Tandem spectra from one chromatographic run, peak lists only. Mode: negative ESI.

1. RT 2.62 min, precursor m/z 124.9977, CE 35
<mass>57.015 79.112 81.008 81.033 124.998</mass>
<int>1 1 1 1 100</int>

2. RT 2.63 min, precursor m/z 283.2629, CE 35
<mass>87.007 190.015 239.165 239.201 256.037 265.180 283.263</mass>
<int>1 1 1 1 3 1 100</int>

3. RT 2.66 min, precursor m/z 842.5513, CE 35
<mass>78.957 124.999 152.994 165.091 179.010 181.026 255.232 256.235 259.242 279.232 303.232 317.247</mass>
<int>16 25 12 5 4 3 100 3 5 21 49 4</int>

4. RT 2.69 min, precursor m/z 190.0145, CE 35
<mass>65.997 98.060 112.039 114.008 136.998 142.049 148.042 190.014</mass>
<int>1 1 1 2 1 1 2 100</int>

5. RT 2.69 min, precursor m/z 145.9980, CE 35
<mass>59.012 65.997 67.000 84.052 87.007 88.011 102.008 128.042 145.998</mass>
<int>5 100 3 5 18 18 9 6 42</int>

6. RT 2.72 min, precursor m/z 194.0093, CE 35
<mass>65.997 79.956 80.964 102.008 124.006 166.014 194.010</mass>
<int>100 3 4 47 6 3 94</int>

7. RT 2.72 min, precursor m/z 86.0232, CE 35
<mass>59.012 69.981 73.968 86.023</mass>
<int>4 1 1 100</int>

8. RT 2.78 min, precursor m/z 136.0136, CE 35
<mass>65.013 65.997 93.008 109.003 109.940 136.014</mass>
<int>98 100 4 15 20 35</int>

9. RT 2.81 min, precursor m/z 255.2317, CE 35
<mass>78.957 87.007 134.046 211.133 211.168 255.232</mass>
<int>1 1 1 1 1 100</int>

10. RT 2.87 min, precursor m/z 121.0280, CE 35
<mass>61.935 65.997 74.055 77.038 85.028 89.010 93.033 94.028 95.105 107.103 121.028</mass>
<int>1 20 1 1 1 1 2 1 1 1 100</int>

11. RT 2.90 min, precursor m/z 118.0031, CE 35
<mass>53.066 59.012 59.089 60.016 65.997 75.067 91.104 118.003</mass>
<int>1 2 1 2 8 1 1 100</int>

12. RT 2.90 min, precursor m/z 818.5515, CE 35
<mass>78.957 124.999 152.994 163.015 179.010 181.026 221.153 255.232 279.232</mass>
<int>16 37 9 5 6 3 4 80 100</int>

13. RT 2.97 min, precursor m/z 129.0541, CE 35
<mass>57.033 59.013 83.048 85.064 111.044 129.054</mass>
<int>1 1 3 21 30 100</int>

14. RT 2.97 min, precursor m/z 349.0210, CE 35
<mass>157.014 165.019 190.014 206.010 266.021 293.032 294.015 321.026 349.020</mass>
<int>6 100 8 5 11 13 24 11 28</int>

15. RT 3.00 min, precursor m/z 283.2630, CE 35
<mass>87.007 190.015 229.026 239.165 239.200 256.037 283.263</mass>
<int>1 1 1 2 1 3 100</int>

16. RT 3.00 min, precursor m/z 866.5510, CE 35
<mass>78.957 124.999 152.994 179.010 181.026 255.232 283.242 327.231</mass>
<int>14 18 11 4 4 100 7 10</int>

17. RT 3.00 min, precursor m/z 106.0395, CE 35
<mass>52.011 53.912 63.961 64.005 64.018 65.013 65.997 78.984 106.039</mass>
<int>1 1 2 1 8 18 2 2 100</int>

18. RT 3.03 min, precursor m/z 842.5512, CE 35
<mass>78.957 124.999 152.994 163.015 165.091 179.010 181.026 191.106 255.232 259.242 279.232 303.232 317.247</mass>
<int>16 25 11 3 5 5 4 3 100 5 16 51 4</int>

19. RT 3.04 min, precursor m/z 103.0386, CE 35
<mass>57.033 59.012 60.007 60.991 61.995 73.028 74.023 85.028 101.023 103.038</mass>
<int>23 22 1 2 2 7 1 3 1 100</int>

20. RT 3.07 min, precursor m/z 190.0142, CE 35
<mass>59.012 65.997 79.956 106.979 112.039 114.008 136.998 164.009 190.014</mass>
<int>1 1 1 1 2 2 1 1 100</int>

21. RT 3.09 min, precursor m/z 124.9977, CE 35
<mass>63.080 96.958 124.998</mass>
<int>1 1 100</int>

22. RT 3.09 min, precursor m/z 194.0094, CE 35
<mass>65.997 102.008 118.003 124.006 142.003 166.015 194.010</mass>
<int>100 48 3 4 4 4 88</int>

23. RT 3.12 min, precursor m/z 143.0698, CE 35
<mass>59.012 83.049 87.007 97.064 99.044 99.080 125.059 143.070</mass>
<int>4 4 100 38 15 8 30 84</int>

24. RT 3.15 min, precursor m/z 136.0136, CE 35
<mass>65.013 65.997 93.008 109.003 109.940 136.014</mass>
<int>94 100 5 15 24 38</int>

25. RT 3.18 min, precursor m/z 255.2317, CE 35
<mass>78.958 87.007 134.045 211.132 255.232</mass>
<int>1 1 1 1 100</int>

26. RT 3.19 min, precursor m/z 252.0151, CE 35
<mass>65.997 102.008 118.003 126.008 140.011 153.019 165.019 179.022 180.030 181.014 181.033 185.993 197.009 198.005 206.009 207.013 208.025 209.009 225.004 252.015</mass>
<int>10 11 3 46 9 73 26 11 100 8 18 4 5 5 4 9 10 5 7 7</int>

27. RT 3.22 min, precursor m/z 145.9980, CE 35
<mass>65.997 67.000 83.012 84.016 84.052 87.007 88.011 102.008 128.005 128.042 129.007 145.998</mass>
<int>100 3 6 16 5 17 17 9 34 5 3 42</int>

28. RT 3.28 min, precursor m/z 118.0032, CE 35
<mass>59.012 65.997 74.023 104.924 118.003</mass>
<int>1 7 1 1 100</int>

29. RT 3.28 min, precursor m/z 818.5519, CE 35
<mass>78.957 124.999 152.994 163.015 179.010 221.154 255.232 279.232</mass>
<int>17 35 8 5 6 4 75 100</int>

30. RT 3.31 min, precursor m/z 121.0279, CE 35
<mass>65.997 67.000 71.032 93.033 94.028 121.028</mass>
<int>47 2 2 4 3 100</int>

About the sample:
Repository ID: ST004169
